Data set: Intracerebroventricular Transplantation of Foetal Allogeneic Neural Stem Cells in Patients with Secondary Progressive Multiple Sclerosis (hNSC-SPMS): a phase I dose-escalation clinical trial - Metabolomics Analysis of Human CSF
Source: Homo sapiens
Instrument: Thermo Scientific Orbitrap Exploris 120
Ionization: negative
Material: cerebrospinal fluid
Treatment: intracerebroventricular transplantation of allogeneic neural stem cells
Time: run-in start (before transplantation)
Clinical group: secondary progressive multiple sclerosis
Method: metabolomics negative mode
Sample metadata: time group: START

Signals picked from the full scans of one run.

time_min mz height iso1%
3.67 93.0010 2.2e5 -
3.67 500.0897 1.9e5 -
3.67 169.0344 1.8e5 -
3.67 825.1824 1.7e5 -
3.67 721.1476 1.4e5 -
3.67 581.1044 1.4e5 -
3.68 467.2866 8.1e5 38
3.68 521.0828 4.4e5 40
3.68 587.3394 3.5e5 -
3.68 120.0316 3.4e5 -
3.68 227.0588 3.0e5 -
3.68 512.3616 2.8e5 -
3.68 611.3836 1.9e5 -
3.68 211.0465 1.7e5 -
3.68 595.1171 1.6e5 -
3.68 299.0264 7.8e5 -
3.68 92.0216 5.8e5 -
3.68 447.0640 4.8e5 -
3.68 846.2031 4.1e5 50
3.68 800.1971 3.2e5 -
3.68 135.8948 3.0e5 -
3.68 299.0809 2.6e5 -
3.68 74.9900 2.1e5 -
3.68 93.0013 2.0e5 -
3.68 465.1098 1.8e5 -
3.68 783.0923 1.8e5 -
3.68 180.0335 1.5e5 -
3.68 275.0544 1.3e6 -
3.68 373.0452 7.2e5 25
3.68 115.0037 4.1e5 -
3.68 677.4486 2.2e5 -
3.68 371.1384 2.2e5 -
3.69 299.0988 1.1e6 -
3.69 159.9393 6.1e5 -
3.69 277.0514 6.1e5 -
3.69 118.9328 5.9e5 -
3.69 419.1514 4.0e5 -
3.69 315.0579 5.7e5 -
3.69 702.5970 3.5e5 -
3.69 227.0219 3.4e5 -
3.69 421.1485 2.5e5 -
3.69 300.0434 2.1e5 -
3.69 407.2655 2.1e5 -
3.69 448.0640 2.1e5 -
3.69 276.0538 2.0e5 -
3.70 248.0799 3.8e5 -
3.70 389.0940 3.3e5 -
3.70 617.4823 2.6e5 -
3.70 112.9550 1.8e5 -
3.70 656.0692 1.2e5 -
3.70 156.9447 3.9e5 -
3.70 929.1328 2.6e5 -
3.70 747.1159 1.6e5 -
3.70 253.0754 1.6e5 -
3.70 653.0872 1.2e5 -
3.70 678.5522 1.1e5 -
3.70 118.9696 1.0e5 -
3.70 130.9312 8.4e4 -
3.71 667.1412 1.2e6 56
3.71 80.9169 6.0e5 -
3.71 78.9189 5.8e5 -
3.71 523.0621 3.6e5 43
3.71 265.1480 1.9e5 -
3.71 746.1181 1.7e5 -
3.71 932.1308 1.6e5 -
3.71 748.1479 1.2e6 66
3.71 803.0869 1.0e6 79
3.72 655.1227 4.7e5 48
3.72 572.1122 2.7e5 -
3.72 826.1438 2.6e5 58
3.72 216.8538 6.8e5 -
3.72 879.0854 5.3e5 86
3.72 256.8463 2.7e5 -
3.72 763.1482 1.9e5 -
3.72 509.0645 1.8e5 -
3.72 655.0685 1.7e5 -
3.72 753.1029 1.1e5 -
3.72 679.5468 1.1e5 -
3.72 933.1289 8.4e4 -
3.73 824.1456 5.0e5 -
3.73 731.1213 1.3e5 -
3.73 222.1211 1.2e5 -
3.73 581.0492 9.1e4 -
3.73 257.8464 8.9e4 -
3.73 762.1503 2.3e5 -
3.73 449.0434 7.1e4 -
3.73 821.1166 5.9e5 56
3.73 87.0088 4.1e5 -
3.73 859.0910 3.5e5 64
3.73 166.9937 2.9e5 -
3.73 930.1330 2.6e5 -
3.73 225.0077 1.9e5 -
3.73 731.0658 1.8e5 -
3.73 82.9541 1.6e5 -
3.73 93.0207 1.4e5 -
3.73 300.0259 1.2e5 -
3.73 764.1469 8.2e4 -
3.73 575.1059 7.1e4 -
3.73 588.3416 6.7e4 -
3.73 84.9512 6.4e4 -
3.74 803.1064 4.0e5 64
3.74 99.9257 3.1e5 -
3.74 343.1709 2.5e5 -
3.74 858.0928 2.5e5 -
3.74 820.1373 9.7e4 -
3.74 649.1256 9.2e4 -
3.74 945.1833 7.6e4 -
3.74 301.0957 6.1e4 -
3.74 341.1740 6.9e5 -
3.74 893.1561 6.2e5 71
3.74 222.1248 1.8e5 -
3.74 160.9375 1.4e5 -
3.74 306.1967 1.2e5 -
3.74 375.0422 1.2e5 -
3.74 535.0985 1.1e5 -
3.74 585.5284 1.1e5 -
3.74 207.1058 1.0e5 -
3.74 580.1614 9.1e4 -
3.74 669.2984 9.0e4 -
3.74 426.1868 8.5e4 -
3.74 300.0981 8.1e4 -
3.74 129.0194 7.7e4 -
3.74 561.4378 7.4e4 -
3.74 393.2963 6.7e4 -
3.74 525.2012 6.7e4 -
3.75 510.3649 5.3e5 -
3.75 701.5942 5.1e5 -
3.75 285.0832 2.3e5 -
3.75 163.0400 1.8e5 -
3.75 372.2939 1.7e5 -
3.75 453.2710 1.4e5 -
3.75 953.1226 9.7e4 -
3.75 562.3966 9.3e4 -
3.75 579.3576 8.0e4 -
3.75 187.0724 7.3e4 -
3.75 167.0453 7.1e4 -
3.75 417.3405 5.9e5 25
3.75 473.3851 5.6e5 32
3.75 511.3585 5.6e5 38
3.75 593.3732 4.2e5 -
3.75 253.2172 3.2e5 19
3.75 281.2486 2.4e5 -
3.75 607.2022 2.1e5 48
3.75 241.0746 1.9e5 -
3.75 508.1218 1.9e5 -
3.75 237.0985 1.7e5 -
3.75 803.1605 1.7e5 51
3.75 516.3910 1.5e5 -
3.75 817.1580 1.3e5 -
3.75 723.0903 1.2e5 -
3.75 448.0640 1.1e5 -
3.75 161.1004 1.1e5 -
3.75 248.5817 1.1e5 -
3.75 819.1363 9.6e4 -
3.75 743.1937 9.5e4 -
3.75 357.0137 9.3e4 -
3.75 955.1228 8.7e4 -
3.75 379.2521 8.1e4 -
3.75 687.5783 7.9e4 -
3.75 846.2029 7.6e4 -
3.75 163.0614 7.2e4 -
3.75 185.0819 6.7e4 -
3.75 819.1577 6.6e4 -
3.76 645.1304 7.8e5 45
3.76 425.1854 4.0e5 -
3.76 329.2882 3.6e5 -
3.76 685.1156 3.3e5 54
3.76 449.2945 2.3e5 22
3.76 121.0295 2.0e5 -
3.76 217.8539 2.0e5 -
3.76 721.0931 1.5e5 -
3.76 534.3545 1.5e5 -
3.76 102.0197 1.3e5 -
3.76 581.1405 1.3e5 -
3.76 781.1140 1.1e5 -
3.76 617.2311 1.0e5 -
3.76 611.3296 1.0e5 -
3.76 337.2363 9.4e4 -
3.76 653.4594 8.4e4 -
3.76 165.0557 8.2e4 -
3.76 311.1173 7.6e4 -
3.76 201.0768 7.5e4 -
3.76 313.1147 7.5e4 -
3.76 299.0503 6.8e4 -
3.76 179.0562 6.6e4 -
3.76 128.0353 1.2e6 -
3.76 445.0847 6.7e5 29
3.76 101.0244 3.8e5 -
3.76 403.3064 2.1e5 -
3.76 241.2173 1.9e5 -
3.76 371.0658 1.8e5 -
3.76 519.1037 1.5e5 46
3.76 215.0924 1.3e5 -
3.76 403.3249 1.2e5 -
3.76 445.2392 1.2e5 -
3.76 202.0470 1.2e5 -
3.76 159.0411 1.2e5 -
3.76 366.2172 1.1e5 -
3.76 201.9575 1.0e5 -
3.76 403.2886 9.9e4 -
3.76 300.1024 9.8e4 -
3.76 187.0612 9.3e4 -
3.76 461.3489 9.0e4 -
3.76 371.1203 8.2e4 -
3.76 569.3287 8.0e4 -
3.76 145.0256 7.2e4 -
3.76 245.1031 6.6e4 -
3.77 103.0401 1.2e6 -
3.77 669.1749 6.4e5 51
3.77 103.0037 3.4e5 -
3.77 129.0557 3.1e5 -
3.77 232.9246 3.0e5 -
3.77 94.9806 2.8e5 -
3.77 174.8871 2.6e5 -
3.77 117.0193 2.6e5 -
3.77 216.0626 2.5e5 -
3.77 170.0071 2.2e5 -
3.77 149.0608 2.2e5 -
3.77 136.8633 2.0e5 -
3.77 729.1418 1.9e5 54
3.77 116.0353 1.8e5 -
3.77 671.1185 1.8e5 -
3.77 159.0663 1.4e5 -
3.77 131.0350 1.3e5 -
3.77 341.1090 1.2e5 -
3.77 465.3073 1.1e5 -
3.77 351.2210 1.1e5 -
3.77 198.9316 9.8e4 -
3.77 156.0013 9.2e4 -
3.77 72.9931 9.1e4 -
3.77 231.0874 8.6e4 -
3.77 223.1183 8.5e4 -
3.77 279.2330 8.5e4 -
3.77 579.0701 8.0e4 -
3.77 201.1133 7.2e4 -
3.77 300.0436 7.0e4 -
3.77 672.1495 6.5e4 -
3.77 684.1733 6.4e4 -
3.77 519.3907 6.8e5 31
3.77 593.1224 6.4e5 44
3.77 669.1206 4.3e5 -
3.77 92.9280 2.7e5 -
3.77 846.6228 2.7e5 47
3.77 147.9465 2.6e5 -
3.77 179.0350 2.2e5 -
3.77 871.6912 1.9e5 69
3.77 377.2903 1.6e5 -
3.77 705.0973 1.6e5 65
3.77 75.0088 1.5e5 -
3.77 185.0431 1.3e5 -
3.77 161.9136 1.3e5 -
3.77 140.9861 1.1e5 -
3.77 509.1180 1.1e5 -
3.77 536.3808 1.0e5 -
3.77 401.1303 1.0e5 -
3.77 173.0455 9.6e4 -
3.77 137.8919 9.4e4 -
3.77 136.8917 8.5e5 -
3.77 507.1215 5.1e5 -
3.77 351.2028 4.4e5 -
3.77 160.9355 3.4e5 -
3.77 655.1592 3.3e5 55
3.77 223.7984 3.0e5 -
3.77 116.9724 2.5e5 -
3.77 221.8005 2.1e5 -
3.77 94.9251 1.8e5 -
3.77 820.6074 1.4e5 50
3.77 201.9062 1.3e5 -
3.77 311.0993 1.1e5 -
3.77 715.1259 1.0e5 -
3.77 130.9573 9.2e4 -
3.77 535.1350 8.7e4 -
3.77 653.1433 8.5e4 -
3.77 857.6750 6.6e4 -
3.78 214.8329 2.0e5 -
3.78 169.8336 2.0e5 -
3.78 212.8347 1.9e5 -
3.78 132.9002 1.1e5 -
3.78 187.0976 2.6e5 -
3.78 173.0819 2.3e5 -
3.78 170.8332 2.0e5 -
3.78 225.7959 1.5e5 -
3.78 168.8363 1.4e5 -
3.78 100.9336 1.3e5 -
3.78 149.9447 9.8e4 -
3.78 172.8301 8.9e4 -
3.78 245.8451 7.3e4 -
3.78 376.2788 7.0e4 -
3.79 208.9346 2.2e5 -
3.79 145.0506 1.4e5 -
3.79 210.9314 7.9e4 -
3.79 465.1095 7.1e4 -
3.79 247.8431 7.0e4 -
3.79 286.9120 6.5e4 -
3.79 283.0285 9.5e4 -
3.79 202.9874 8.2e4 -
3.79 146.9831 7.3e4 -
3.80 201.0255 1.0e6 6
3.80 234.9758 6.2e5 -
3.80 217.0031 6.2e5 -
3.80 235.9737 4.4e5 -
3.80 146.9660 4.0e5 -
3.80 156.9909 3.0e5 -
3.80 236.9713 2.5e5 -
3.80 223.0207 2.3e5 -
3.80 119.9470 1.9e5 -
3.80 305.0232 1.6e5 -
3.80 187.0099 1.4e5 -
3.80 291.0074 1.1e5 -
3.80 202.0263 8.8e4 -
3.80 209.0043 8.1e4 -
3.80 171.0275 7.6e4 -
3.80 315.1813 7.1e4 -
3.80 121.9441 6.7e4 -
3.80 196.9015 6.4e5 -
3.80 171.1027 3.6e5 10
3.80 272.8832 3.4e5 -
3.80 157.0871 2.2e5 -
3.80 269.2122 2.1e5 -
3.80 143.0714 1.3e5 -
3.80 297.2436 1.1e5 28
3.80 403.2702 8.6e4 -
3.80 173.1183 7.9e4 -
3.81 198.8972 6.5e5 -
3.81 274.8791 2.4e5 -
3.81 242.1761 1.6e5 -
3.81 185.1183 1.2e5 -
3.81 343.2126 8.6e4 -
3.81 162.9312 8.1e4 -
3.81 174.9537 8.1e4 -
3.81 200.8929 1.3e6 -
3.81 277.8743 5.0e5 -
3.81 118.9242 4.0e5 -
3.81 278.8705 3.3e5 -
3.81 176.9492 2.5e5 -
3.81 122.9695 2.0e5 -
3.81 156.9973 1.7e5 -
3.81 199.8972 8.9e4 -
3.81 176.9007 7.1e4 -
3.81 199.1340 7.1e4 -
3.81 100.9676 6.9e4 -
3.82 98.9720 1.1e6 -
3.82 136.8917 1.0e6 -
3.82 178.9449 5.3e5 -
3.82 135.8948 3.4e5 -
3.82 180.9405 3.0e5 -
3.82 238.9121 2.3e5 -
3.82 96.9763 1.7e5 -
3.82 122.0724 1.6e5 -
3.82 132.9002 1.5e5 -
3.82 213.1496 1.4e5 -
3.82 202.9289 1.3e5 -
3.82 356.8476 1.3e5 33
3.82 311.1687 1.3e5 -
3.82 436.8206 1.1e5 -
3.82 161.9136 1.0e5 -
3.82 240.9082 9.2e4 -
3.82 320.8805 8.6e4 -
3.82 258.9178 8.1e4 -
3.82 416.8144 7.2e4 -
3.82 279.8705 6.9e4 -
3.82 236.9159 2.9e5 -
3.82 158.9931 1.4e5 -
3.82 316.8900 1.1e5 -
3.82 216.9094 1.1e5 -
3.82 143.1078 1.0e5 -
3.82 196.8854 9.3e4 -
3.82 292.8997 9.1e4 -
3.82 260.8733 8.8e4 -
3.82 238.8915 8.0e4 -
3.82 244.9394 6.4e4 -
3.82 352.8562 2.6e5 30
3.82 290.9032 1.3e5 -
3.82 137.8919 1.1e5 -
3.82 337.7965 8.1e4 -
3.82 256.9223 7.7e4 -
3.82 338.7952 7.3e4 -
3.82 325.1844 7.0e4 -
3.82 241.1810 6.8e4 -
3.82 173.0091 6.4e4 -
3.83 257.1758 4.9e5 -
3.83 157.1234 3.8e5 13
3.83 161.0456 3.6e5 9
3.83 340.7961 1.0e5 -
3.83 339.7963 6.3e4 -
3.83 171.1391 4.7e5 11
3.83 94.9806 2.3e5 -
3.83 242.8727 8.3e4 -
3.83 255.1966 6.4e4 -
3.84 88.9880 4.5e5 -
3.84 234.8721 1.6e5 -
3.84 238.8701 1.5e5 -
3.84 237.8712 1.3e5 -
3.84 239.8715 1.0e5 -
3.84 103.9567 7.7e4 -
3.84 205.8671 7.5e4 -
3.84 240.8708 2.2e5 -
3.84 271.2279 1.2e5 -
3.84 203.8689 7.4e4 -
3.84 504.1219 7.0e4 -
